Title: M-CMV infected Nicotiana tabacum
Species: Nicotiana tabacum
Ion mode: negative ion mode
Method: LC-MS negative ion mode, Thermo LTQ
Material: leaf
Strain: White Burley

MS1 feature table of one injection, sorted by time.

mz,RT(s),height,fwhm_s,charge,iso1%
561.1,45,1.7e3,4,-,-
460.6,45,1.6e3,5,-,-
390.0,45,1.6e3,5,-,-
471.2,45,1.5e3,4,-,-
664.1,45,1.3e3,5,-,-
693.0,45,1.2e3,4,-,-
717.9,45,1.1e3,4,-,-
391.2,46,5.0e3,5,-,-
334.9,46,4.6e3,4,-,-
316.1,46,4.0e3,3,-,-
496.1,46,3.9e3,5,-,-
353.0,46,3.7e3,3,-,-
461.2,46,3.3e3,2,1,49
514.9,46,2.9e3,4,-,-
289.0,46,2.8e3,5,-,-
276.1,46,2.2e3,3,-,-
292.8,46,2.1e3,8,-,-
499.3,46,2.1e3,4,-,-
576.4,46,2.0e3,4,-,-
294.4,46,1.8e3,3,-,-
448.8,46,1.7e3,5,-,-
481.1,46,1.4e3,2,-,-
645.2,46,1.2e3,3,-,-
159.1,46,4.4e3,7,-,-
421.2,46,1.9e3,4,-,-
543.0,46,7.7e2,4,-,-
324.0,47,4.3e3,6,-,-
378.5,47,2.9e3,4,-,-
501.6,47,2.0e3,3,-,-
610.9,47,1.9e3,5,-,-
508.4,47,1.6e3,3,-,-
403.2,47,1.4e3,4,-,-
348.1,47,1.2e3,3,-,-
203.0,47,4.8e3,3,-,-
301.9,47,3.3e3,4,-,-
318.7,47,2.7e3,5,-,-
292.1,47,2.1e3,8,-,-
346.9,47,1.6e3,2,-,-
369.0,47,1.5e3,5,-,-
282.0,47,1.3e3,5,-,-
382.0,47,1.2e3,3,-,-
322.1,47,4.6e3,3,-,-
302.2,47,3.7e3,3,-,-
296.7,47,3.3e3,13,-,-
382.3,47,1.6e3,3,-,-
523.9,47,1.1e3,2,-,-
402.7,47,1.1e3,5,-,-
475.2,47,8.4e2,3,-,-
300.4,48,3.2e3,3,-,-
362.2,48,2.3e3,2,-,-
328.8,48,1.2e3,3,-,-
367.9,48,1.1e3,2,-,-
472.6,48,9.2e2,5,-,-
540.6,48,7.6e2,4,-,-
249.9,48,5.7e3,2,-,-
204.1,48,5.2e3,2,-,-
86.2,48,3.2e3,2,-,-
272.9,48,1.9e3,4,-,-
312.5,48,1.3e3,4,-,-
295.1,48,1.2e3,8,-,-
399.2,48,1.2e3,5,-,-
450.8,48,7.8e2,1,-,-
322.5,49,3.2e3,2,-,-
317.6,49,1.7e3,3,-,-
344.5,49,1.5e3,3,-,-
310.0,49,9.6e2,2,-,-
357.9,49,8.0e2,5,-,-
422.9,49,3.4e3,2,-,-
236.1,49,3.3e3,4,-,-
440.9,49,2.6e3,2,-,-
462.4,49,1.7e3,2,-,-
377.2,49,1.4e3,5,-,-
200.2,49,1.3e3,3,-,-
425.1,49,1.1e3,4,-,-
348.7,49,9.9e2,2,-,-
478.4,50,1.1e3,2,-,-
332.2,50,8.6e2,9,-,-
234.0,50,1.9e3,4,-,-
252.1,50,1.7e3,4,-,-
280.8,51,1.7e3,4,-,-
293.1,51,8.5e2,8,-,-
376.9,51,8.4e2,6,-,-
665.2,52,1.5e3,2,-,-
310.4,52,3.3e3,4,-,-
236.2,52,2.4e3,4,-,-
295.5,52,8.8e2,5,-,-
333.1,53,1.8e3,3,-,-
281.2,53,1.3e3,9,-,-
349.1,53,1.3e3,2,-,-
334.0,53,8.5e2,4,-,-
448.5,53,8.3e2,3,-,-
309.1,53,1.9e3,4,-,-
392.5,53,7.5e2,2,-,-
156.1,54,8.1e2,3,-,-
206.3,54,7.8e2,5,-,-
303.9,54,5.9e3,2,1,17
260.1,54,5.3e3,2,-,-
403.3,54,8.8e2,4,-,-
237.8,55,1.4e3,15,-,-
370.3,55,1.0e3,5,-,-
265.0,55,4.2e3,2,-,-
665.2,56,1.2e3,3,1,23
259.1,56,7.6e2,8,-,-
279.8,56,7.8e2,6,-,-
350.1,57,1.6e3,2,-,-
234.1,57,1.4e3,2,-,-
300.5,57,8.3e2,4,-,-
351.1,57,7.7e2,4,-,-
317.2,57,7.7e2,4,-,-
374.9,57,7.7e2,4,-,-
428.6,57,7.5e2,3,-,-
297.2,58,2.7e3,5,-,-
296.4,58,2.0e3,8,-,-
236.0,58,1.5e3,2,-,-
254.0,59,4.1e3,2,-,-
335.7,59,8.1e2,4,-,-
294.2,59,7.9e2,6,-,-
354.0,60,1.1e3,2,-,-
279.6,60,8.4e2,5,-,-
292.2,60,8.2e2,5,-,-
280.7,60,8.0e2,2,-,-
827.1,60,9.9e2,4,1,26
327.1,61,2.9e3,2,1,24
295.4,61,8.2e2,3,-,-
282.6,61,7.5e2,2,-,-
243.1,62,1.8e3,2,-,-
287.1,62,8.6e2,3,-,-
305.1,63,2.6e3,2,-,-
254.6,63,2.1e3,4,-,-
271.0,63,2.0e3,3,-,-
342.2,63,1.6e3,2,-,-
320.3,63,1.1e3,2,-,-
304.4,63,8.3e2,2,-,-
370.1,63,1.1e3,5,-,-
176.2,63,8.6e2,10,-,-
172.1,64,2.9e3,3,-,-
325.1,64,7.6e2,3,-,-
303.1,64,3.4e3,2,-,-
268.2,64,3.4e3,2,-,-
493.3,64,3.3e3,2,1,22
459.2,64,1.9e3,2,1,22
477.4,64,1.6e3,1,-,-
368.5,64,1.5e3,4,-,-
401.2,64,1.2e3,3,-,-
827.2,64,8.7e2,2,-,-
359.1,64,4.8e3,2,1,21
402.9,64,3.4e3,2,1,34
417.1,64,3.0e3,2,1,30
402.1,64,2.9e3,4,-,-
551.2,64,2.0e3,2,1,47
567.1,64,1.5e3,2,1,20
204.2,64,1.4e3,2,-,-
331.0,64,1.3e3,3,-,-
701.2,64,1.1e3,2,1,23
338.2,64,1.1e3,3,-,-
419.2,64,1.0e3,3,1,28
341.1,64,1.0e3,3,-,-
553.3,64,7.4e2,3,-,-
148.1,65,5.7e3,2,-,-
206.0,65,1.4e3,3,-,-
308.1,65,8.2e2,2,-,-
202.1,65,2.2e3,2,-,-
373.1,67,5.5e3,2,1,19
297.2,67,1.7e3,2,-,-
374.0,67,1.3e3,3,-,-
780.4,67,1.1e3,2,-,-
989.2,67,5.2e3,3,1,41
278.4,67,3.7e3,2,-,-
86.2,67,1.1e3,18,-,-
253.1,67,9.5e2,8,-,-
300.9,67,7.4e2,5,-,-
503.3,68,1.9e3,2,1,19
230.9,68,7.9e2,7,-,-
217.0,68,1.7e3,5,-,-
252.5,69,7.4e2,4,-,-
605.1,69,1.4e3,4,1,29
291.1,69,1.2e3,2,-,-
282.5,69,8.3e2,3,-,-
267.1,70,4.2e3,3,-,-
330.1,70,2.1e3,2,-,-
156.1,70,1.0e3,22,-,-
296.5,70,1.0e3,2,-,-
359.1,70,9.9e2,2,-,-
313.1,70,2.6e3,2,-,-
260.8,70,2.6e3,2,1,16
216.0,70,2.6e3,2,-,-
188.1,70,2.5e3,2,-,-
405.2,70,2.5e3,2,1,17
295.0,70,1.8e3,3,-,-
259.1,70,8.6e2,6,-,-
82.5,70,8.4e2,5,-,-
303.1,70,7.9e2,8,-,-
465.7,70,7.5e2,4,-,-
203.0,71,4.7e3,2,-,-
279.8,71,3.2e3,2,-,-
317.7,71,2.3e3,3,-,-
302.0,71,1.7e3,2,-,-
437.0,71,1.3e3,3,-,-
236.1,71,1.2e3,5,-,-
331.0,71,1.1e3,3,-,-
